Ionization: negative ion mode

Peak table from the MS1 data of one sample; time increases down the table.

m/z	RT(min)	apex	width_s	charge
190.932	12.73	8.1e0	5	-
742.470	12.73	7.1e0	6	-
118.934	12.74	1.8e1	9	-
707.463	12.74	3.2e1	10	-
206.981	12.76	1.9e1	11	-
146.937	12.76	1.7e1	4	-
128.935	12.76	6.3e0	6	-
311.171	12.77	5.3e1	4	-
118.994	12.77	9.8e0	5	-
114.936	12.79	2.0e1	7	-
272.798	12.79	1.3e1	5	-
134.897	12.80	1.9e1	15	-
815.498	12.81	4.7e1	6	-
368.979	12.81	1.0e1	4	-
113.927	12.81	8.1e0	4	-
171.937	12.81	8.1e0	3	-
593.166	12.82	6.8e0	4	-
173.873	12.83	9.1e0	8	-
831.522	12.83	7.1e0	4	-
686.491	12.84	1.6e1	6	-
136.901	12.84	1.0e1	6	-
103.923	12.85	7.1e0	3	-
200.860	12.85	2.1e1	3	-
101.936	12.86	1.5e1	5	-
837.475	12.87	2.2e1	5	-
815.508	12.88	4.8e1	5	-
137.011	12.88	2.9e1	15	-
128.931	12.88	1.1e1	5	-
486.290	12.89	3.2e1	8	-
299.260	12.89	2.1e1	3	-
272.791	12.89	1.3e1	11	-
311.177	12.90	4.4e1	7	-
102.954	12.90	1.8e1	3	-
127.929	12.90	8.1e0	4	-
184.873	12.90	7.1e0	4	-
685.491	12.91	3.3e1	4	-
134.989	12.91	1.1e1	9	-
838.487	12.92	1.7e1	9	-
162.984	12.92	1.3e1	11	-
112.985	12.92	1.3e1	8	-
